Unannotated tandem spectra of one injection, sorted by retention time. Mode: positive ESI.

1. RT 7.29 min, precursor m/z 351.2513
81.0342 13
96.0914 7
109.0966 6
127.0307 6
128.0661 7
137.0931 10
137.1401 11
149.1292 6
151.1127 31
158.0361 7
161.1289 12
164.1550 6
165.1269 12
179.1060 9
182.9883 6
189.1250 7
189.1687 7
199.0217 6
205.1627 7
208.1488 7
219.2140 6
228.0616 6
235.2029 6
236.9205 7
249.2189 6
259.1994 7
261.2132 9
263.2253 6
277.2118 26
329.2185 10
331.7022 7
332.0750 9
333.2352 6
335.2276 7
349.2661 14
351.2482 100

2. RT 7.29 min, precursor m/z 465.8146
95.0890 16
99.0800 15
105.0759 17
109.1027 24
119.0826 20
121.0616 15
132.1002 58
140.0692 15
161.1341 24
163.1301 29
177.1631 17
197.0966 17
223.0289 15
239.1612 16
246.1948 17
249.1926 29
277.2136 15
294.2777 16
300.1182 28
305.2545 15
325.2730 100
326.2789 30
329.6925 16
386.1961 21
386.2270 17
386.2757 20
386.7893 21
401.2423 19
441.7347 19
445.3006 16
446.3675 19
447.3206 17
448.2882 26
463.2185 17
463.7771 68
464.2481 27

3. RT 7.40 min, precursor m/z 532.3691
95.0838 3
109.0994 2
129.0640 2
137.1339 6
139.1133 2
154.0689 2
184.0711 10
201.0698 20
213.1187 4
213.1571 3
223.1447 2
226.0791 3
226.1368 2
243.0656 3
260.1170 6
302.8243 3
311.1829 2
317.2068 3
362.1687 3
389.2993 2
389.7556 2
418.2064 2
459.2854 2
467.3460 2
478.9035 2
489.2898 2
495.3469 3
496.3391 3
511.2855 3
515.3658 3
529.3083 3
529.3456 6
530.3253 9
530.3952 3
530.6227 3
532.3674 100

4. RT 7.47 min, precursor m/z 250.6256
118.9202 29
121.1021 30
122.9126 17
124.0868 17
127.0763 16
130.9993 10
131.0800 14
136.9319 100
148.1167 15
154.9390 40
172.9509 29
175.1170 28
190.9659 57
192.9027 17
194.0624 16
195.0667 23
203.9672 16
205.8089 17
209.0318 19
227.9309 24
228.9778 36
247.0301 12

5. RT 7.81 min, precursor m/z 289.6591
79.0532 20
86.0999 24
149.1310 20
160.0135 20
166.0629 20
170.9276 21
184.0733 100
185.1151 20
196.9287 23
199.9346 22
200.0684 20
237.9886 22
240.0982 87
241.1007 22
246.9511 20
248.1172 19
252.9565 40
255.9998 63
258.0160 49
261.1554 19
262.9644 23
265.1276 37
270.1631 20
270.9647 38
272.9837 24
274.0385 23
279.2672 22
281.1531 53
284.9708 21
286.1537 34
288.1359 24

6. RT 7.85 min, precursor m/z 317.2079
84.0373 6
91.0543 6
95.0845 6
111.1163 11
129.0665 7
130.9625 6
133.1028 11
149.1317 5
151.1075 5
153.9638 7
161.0963 8
164.9838 6
167.0333 7
171.0462 5
173.0108 8
174.8786 5
184.0714 9
199.9317 6
220.1538 6
229.0716 7
246.9360 8
249.0862 6
268.2948 6
278.1398 6
279.1367 5
287.1963 9
287.9954 5
293.0948 6
299.3085 5
305.1947 7
308.1617 8
309.1929 8
314.0033 7
315.1964 9
315.3087 11
317.2076 100

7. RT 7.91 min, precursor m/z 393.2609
94.0725 3
97.1022 3
110.0998 5
111.1063 3
114.0620 3
124.1162 3
142.9985 3
149.0951 6
167.0369 3
205.0967 4
213.0812 3
237.0691 6
243.2103 4
244.2602 3
257.2361 4
263.2057 3
287.0613 5
318.1255 3
322.1310 3
329.2820 3
339.2812 3
351.1853 5
353.1790 4
353.7396 3
355.1895 8
357.2892 5
362.2200 3
362.2699 4
369.1930 4
372.2788 3
376.2322 4
377.3047 4
380.2815 6
391.2372 11
391.2829 4
393.2574 100

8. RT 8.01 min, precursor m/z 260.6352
85.1011 41
86.0964 41
95.0510 96
105.0721 53
109.0959 57
131.0019 49
137.1309 41
146.9968 57
150.0097 47
153.0945 61
155.0350 41
165.0020 41
170.9200 47
172.9140 37
177.9203 45
180.9124 39
183.0073 73
188.8948 86
188.9279 63
192.9366 45
193.0681 41
198.0413 59
198.9554 65
203.1755 57
209.0682 53
212.9565 43
213.9551 76
214.0201 69
231.9491 73
233.9667 41
245.0815 43
246.9860 41
251.9613 61
257.0696 69
259.1293 100

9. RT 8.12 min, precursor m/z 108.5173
87.0024 53
96.0095 100
100.0746 41

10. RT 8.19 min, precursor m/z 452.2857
81.0715 5
89.0600 3
95.0842 7
98.9819 3
109.1013 4
119.0831 2
120.9940 4
121.0994 4
123.1175 4
138.0200 8
142.0263 4
149.1314 3
155.0103 11
162.0208 18
163.1562 3
177.1613 3
180.0287 9
191.1725 5
198.0556 2
223.1447 2
280.2560 2
280.2990 100
281.3020 22
297.2413 2
298.3088 23
317.2641 3
339.2130 2
378.2766 8
379.2903 4
391.1757 2
411.2927 3
434.3053 16
436.3204 7
437.3464 4
437.3703 4
450.3199 3

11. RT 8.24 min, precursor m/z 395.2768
93.0689 7
118.0699 6
119.0845 7
120.9995 7
121.1065 5
122.0174 4
123.0700 4
123.1148 4
153.0582 5
155.0069 11
169.0480 5
169.1230 5
172.9836 5
179.1460 5
225.1645 5
235.2032 4
239.2351 5
271.1480 4
296.2957 5
302.0823 5
305.8743 6
315.8115 5
329.1324 4
329.2777 8
337.1642 5
339.2216 5
346.2163 6
369.1980 6
375.1996 5
375.2337 6
381.7580 6
393.1174 4
393.2038 5
393.3046 6
393.7234 5
395.2766 100

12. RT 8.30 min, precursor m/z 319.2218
123.1219 9
128.0605 11
136.9277 11
139.1102 9
160.1181 7
198.9710 8
203.0183 6
203.8925 12
211.2020 12
213.1052 15
219.1265 7
229.2114 5
239.0790 9
277.1004 22
297.0512 5
305.9691 9
306.1555 9
312.0934 6
317.2171 13
319.2264 100

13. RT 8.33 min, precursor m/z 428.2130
85.0284 24
126.0201 2
144.1008 2
202.8484 2
217.9754 2
235.9903 3
254.0003 3
309.2097 5
311.2199 2
313.2715 2
327.2178 2
367.2815 3
367.2982 3
368.2975 2
379.2457 2
410.1774 2
425.3295 2
426.2195 2
426.3579 91
428.2126 100

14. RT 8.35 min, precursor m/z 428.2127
77.0641 2
81.0717 4
85.0291 16
115.9614 2
121.1000 3
127.0532 2
133.1018 2
142.0147 2
179.1143 3
193.0289 2
204.9773 2
233.0586 2
249.0558 2
253.2192 2
253.9931 3
258.1682 2
268.0146 2
280.1470 2
282.1036 2
303.1829 2
309.2151 4
311.2205 2
359.2074 2
361.2317 2
371.2274 2
382.7448 2
387.2015 6
388.1211 2
390.2679 5
410.2077 2
410.4153 2
413.2887 2
426.2117 3
426.2534 3
426.3553 59
428.2139 100

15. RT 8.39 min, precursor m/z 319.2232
95.0873 2
97.1038 1
98.9781 1
112.0265 1
121.0346 2
131.0002 4
143.0838 1
149.0112 3
167.0224 1
174.0731 1
175.0847 1
181.0993 1
203.0699 1
211.2008 3
212.2039 1
217.1288 6
223.0482 5
229.2156 3
246.0055 1
247.2327 1
267.1606 1
273.0973 1
282.3183 1
285.1685 2
285.2387 7
286.1670 1
286.2523 2
287.2557 1
295.1394 1
300.8064 1
303.1481 1
303.1817 5
303.2480 6
304.1873 2
317.2113 1
319.2225 100

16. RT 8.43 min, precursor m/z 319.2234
81.0688 4
84.0833 6
97.0257 5
121.1041 3
131.0010 4
185.0964 3
201.0746 4
217.1266 7
223.0401 2
247.1583 4
258.1475 2
261.1609 4
283.1452 4
283.9785 4
285.1718 11
300.2299 5
303.1784 10
317.2026 7
319.2209 100

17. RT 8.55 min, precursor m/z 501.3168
93.0711 2
112.0279 3
131.0003 3
155.0061 4
196.1122 4
217.1266 7
223.0484 2
239.9290 2
262.1528 2
279.1547 2
285.2386 2
300.9466 1
303.1850 3
317.1737 4
322.2302 3
322.7298 2
327.2890 19
328.2926 3
333.1563 2
335.1846 3
335.2574 2
346.7505 2
347.2328 30
347.7390 16
348.2378 5
349.2249 2
361.2695 2
362.2845 2
463.2837 2
483.2903 2
495.8563 2
498.3526 2
498.8568 1
499.3272 3
499.3745 6
501.3183 100

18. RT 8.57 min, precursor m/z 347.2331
91.0569 5
95.0869 7
105.0680 6
109.0610 6
112.0300 8
121.0300 5
131.0018 15
145.0931 4
149.0134 20
159.1229 4
177.1038 4
186.1050 4
190.0741 4
217.1309 7
223.0401 4
226.1282 5
230.1091 4
242.1440 4
244.1285 5
249.1107 4
261.2223 5
285.1759 9
289.2184 4
303.1798 9
304.1787 5
306.1011 5
317.1783 18
321.1992 5
327.1344 4
329.2490 10
335.1849 26
336.1963 7
345.1698 4
345.2441 4
345.3640 4
347.2335 100

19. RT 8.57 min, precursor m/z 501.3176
81.0665 2
85.0903 1
96.0941 1
109.1021 1
151.1077 2
155.0074 3
173.0180 2
177.1334 1
240.1736 2
247.0553 1
263.1649 2
293.2291 1
305.2453 1
327.2879 48
328.2943 14
339.1932 1
347.2393 3
347.7354 1
349.2169 1
361.2713 2
371.7666 1
374.2102 2
411.1985 1
463.2848 3
465.2663 1
465.3586 1
468.8265 1
481.2902 3
482.2873 3
485.3481 2
485.3754 1
498.3562 2
499.3001 4
499.3391 3
499.3766 4
501.3191 100

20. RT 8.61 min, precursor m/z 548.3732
81.8979 2
95.0856 3
121.0994 4
142.0248 3
147.1164 3
149.0128 4
184.0779 3
195.0076 3
196.1108 14
207.9977 3
253.1079 2
261.2223 6
276.1125 3
297.1731 2
317.1755 8
318.1776 4
335.1888 9
337.1952 4
372.2431 100
372.6664 6
372.7432 52
373.2451 3
374.2249 3
411.3577 7
443.2484 4
461.2657 6
462.2674 5
484.3741 3
488.2794 3
529.3530 2
530.3674 3
532.3677 3
545.2927 3
545.3497 11
546.3552 6
548.3690 17

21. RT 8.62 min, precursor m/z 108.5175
89.4040 9
96.0090 12
97.0098 7
97.5120 33
98.5108 100
104.1851 4
108.5144 8

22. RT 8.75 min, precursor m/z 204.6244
80.9984 3
81.0688 4
82.9784 3
86.9758 6
93.0723 3
95.0856 13
109.1005 4
110.1060 4
111.1076 3
116.9890 5
121.0995 12
123.1185 3
125.1252 5
131.0003 38
135.1111 9
137.1316 5
138.0629 4
139.1115 3
147.0770 5
149.0119 33
150.0121 3
150.1265 3
153.1285 4
163.0414 3
167.0237 27
168.0228 5
169.0092 4
184.1097 3
185.0270 3
186.9471 3
193.0810 3
193.1157 100
194.1151 4
195.9436 2
202.1205 20

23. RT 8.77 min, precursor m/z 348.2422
75.0448 1
81.0720 2
85.1028 1
97.0645 2
111.0821 2
112.0290 17
121.0320 4
121.1029 4
123.0292 1
126.0928 2
131.0005 3
135.1036 1
149.0120 7
149.1204 1
163.1514 1
221.1507 1
223.0494 13
230.1331 9
237.2192 5
238.2270 2
244.0965 1
245.0325 1
251.1848 2
291.1180 1
293.1787 5
309.1672 2
311.1866 18
311.2612 4
312.1867 3
329.2041 8
329.2704 4
330.1969 2
330.2691 2
332.3760 1
346.2635 1
348.2412 100

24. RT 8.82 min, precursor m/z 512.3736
104.1070 6
112.0271 3
131.0001 2
149.0107 3
184.0722 3
193.1150 2
223.0476 3
230.1340 15
293.1786 7
311.1887 26
311.2564 2
312.1916 3
329.1990 10
330.2013 2
348.2421 100
348.7426 43
349.2439 6
367.2215 2
385.2226 3
510.3184 2
510.3898 15
512.3728 18

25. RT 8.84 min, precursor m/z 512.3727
104.1072 2
131.0010 3
193.1173 3
223.0487 3
230.1342 12
293.1770 5
311.1879 16
311.2558 3
312.1927 3
329.1997 10
348.2421 100
348.7429 37
349.2460 8
350.2354 2
367.2166 2
510.3901 6
512.3743 14

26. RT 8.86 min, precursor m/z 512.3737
104.1068 3
131.0013 3
149.0118 3
223.0470 4
230.1349 13
237.2177 2
293.1796 5
311.1888 22
312.1926 4
329.1969 6
348.2421 100
348.7437 43
349.2443 7
349.7468 3
350.2421 3
510.3923 8
512.3744 19

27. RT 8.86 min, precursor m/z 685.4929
137.1340 11
219.2120 17
237.2212 54
238.2238 14
245.0321 7
259.0502 15
311.2548 20
327.1617 30
328.1613 7
329.2668 31
348.2449 7
351.2492 26
352.2515 32
353.2104 8
353.2549 28
354.2145 9
354.2564 13
355.2100 10
356.2281 32
357.2295 100
357.7280 48
358.2256 48
358.7278 11
361.2488 10
383.1858 40
385.1878 62
386.1938 15
387.1854 21
520.3603 38
520.8630 12
521.3576 80
521.8599 56
522.3582 45
522.8610 10
523.3612 11
525.3868 13

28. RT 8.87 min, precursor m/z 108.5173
86.0070 100
86.9997 90
89.0074 83
90.9490 70
95.9515 67

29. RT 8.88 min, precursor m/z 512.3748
81.0710 3
104.1056 4
112.0273 2
124.9991 3
130.9999 4
149.0114 2
155.0127 2
184.0741 5
226.0582 2
230.1332 11
293.1769 7
311.1893 29
311.2569 3
312.1968 4
329.1959 7
338.3000 2
339.3103 3
348.1939 2
348.2420 100
348.7449 43
348.7937 3
349.2496 3
350.2429 3
367.2177 5
368.7595 3
369.2520 2
385.2252 4
386.2363 3
471.2858 2
495.3316 2
510.3207 4
510.3924 10
512.3723 19

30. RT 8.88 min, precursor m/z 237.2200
79.0584 8
93.0683 5
95.0831 12
99.0774 4
119.0877 6
121.0984 10
135.1161 7
149.0417 9
152.1593 9
177.0524 6
187.0217 8
219.1853 5
219.2113 30
226.9516 8
237.2180 100

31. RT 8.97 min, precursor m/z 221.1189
93.0689 3
104.9961 3
105.0702 6
116.0599 3
117.0663 4
119.0842 8
120.9970 3
121.1039 3
124.9889 3
129.0663 3
131.0011 15
135.0818 3
136.9272 3
149.0105 31
149.0845 4
150.0148 4
160.0690 4
161.0261 3
162.1072 3
166.0820 5
167.0189 23
168.0262 4
175.0276 4
175.0915 18
181.0861 3
184.1013 10
186.1317 3
188.2047 4
190.0924 3
193.1073 6
194.0473 4
195.1049 5
198.1350 3
201.1662 3
205.1300 3
221.1174 100

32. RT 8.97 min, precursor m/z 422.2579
81.0691 8
83.0865 11
93.0703 8
105.0707 7
121.1015 11
123.1129 7
130.9987 11
133.1002 18
135.1168 16
145.0959 7
147.0797 6
149.0102 11
159.0789 6
160.1247 10
171.1184 10
175.1517 6
187.1102 8
205.1086 6
209.1485 8
213.1584 7
215.1831 11
221.1190 11
235.1632 6
239.1440 9
241.1514 11
269.2309 11
294.2205 7
312.2418 7
329.2499 7
367.1931 20
368.1917 7
403.2898 8
403.3217 6
405.3353 6
420.2378 9
422.2572 100

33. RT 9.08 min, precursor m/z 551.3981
131.0006 5
149.0120 4
197.1195 6
206.1223 8
223.0464 3
243.1425 8
263.2363 3
319.1930 5
337.2035 17
374.2576 100
374.7592 42
375.2584 8
376.2565 2
551.3977 6

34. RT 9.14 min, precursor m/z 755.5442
184.0711 9
209.1200 6
343.1914 3
374.2582 3
377.2657 25
378.2687 5
386.2571 23
386.7599 8
387.2616 4
398.2580 12
398.7624 7
399.2615 2
401.2652 100
402.2685 23
403.2762 3
563.3963 5
563.9003 3
575.3991 8
575.8977 6
576.3999 3

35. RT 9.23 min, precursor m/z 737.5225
121.1007 9
184.0721 18
215.0167 8
222.1249 16
245.2247 14
257.0275 9
263.2344 45
264.2395 15
334.1656 8
335.1643 38
336.1676 8
337.2728 11
368.2578 8
377.2657 60
378.2679 62
379.2697 58
380.2729 19
382.2460 32
382.7481 8
383.2445 100
383.7460 37
384.2440 58
384.7481 12
385.2411 10
391.2738 8
393.2681 14
399.2581 7
409.2022 29
411.2034 31
413.1971 14
559.3880 15
559.8791 11
560.3827 52
560.8883 27
561.3838 17
561.8787 9

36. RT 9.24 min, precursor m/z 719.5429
365.2655 12
366.2701 2
368.2582 5
368.7564 2
374.2587 4
377.2655 100
378.2684 23
545.3970 4
545.8978 2

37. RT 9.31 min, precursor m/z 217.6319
79.0503 5
81.0708 4
95.0675 5
95.0881 5
98.1010 7
98.9702 4
100.9895 6
107.0837 4
109.0998 5
111.0769 6
117.0038 4
123.1155 10
127.1160 6
131.0002 39
131.0852 5
132.0022 7
135.1170 4
136.1189 5
137.1298 6
148.9869 4
149.0115 44
153.1274 5
165.1297 4
167.0220 28
172.0900 5
178.0743 6
187.1306 5
193.1303 5
193.1616 7
195.1636 5
197.1186 60
206.1257 100
208.0596 5
208.1196 5
215.1331 15
216.0796 6

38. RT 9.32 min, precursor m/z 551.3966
81.0700 3
95.0846 3
109.1003 4
149.0118 4
153.0505 2
184.0704 7
197.1202 5
206.1206 4
231.1722 2
243.1432 2
263.2298 2
299.1588 2
319.1953 7
337.2031 20
338.2029 6
355.2167 3
369.3381 5
374.1884 2
374.2580 100
374.6998 3
374.7590 37
374.8004 3
375.2620 18
376.2563 2
376.7492 4
377.2483 5
548.3628 3
549.3743 15
551.4033 9

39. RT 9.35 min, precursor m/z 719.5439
184.0726 3
365.2663 40
366.2707 8
368.2590 7
368.7592 3
374.2583 4
374.7597 3
377.2659 100
378.2686 20
379.2755 2
539.3987 2
545.3986 3
545.8990 3
548.8935 2

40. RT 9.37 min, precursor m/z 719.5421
184.0734 5
365.2642 44
366.2690 9
367.2765 3
368.2556 7
374.2578 2
377.2647 100
378.2700 20
379.2657 4
382.2421 2
539.3999 4
540.4008 2
542.4009 2
545.3998 4
545.9017 3

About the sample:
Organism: Mus musculus
Acquired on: maXis
Health: NASH, obesity, HCC
Treatment: high-fat diet
Extract: ethanol-water (9:1)
Antibiotics: none
Strain: C57Bl/6
Genotype: wild type
Material: feces
Time: 11 months
Method: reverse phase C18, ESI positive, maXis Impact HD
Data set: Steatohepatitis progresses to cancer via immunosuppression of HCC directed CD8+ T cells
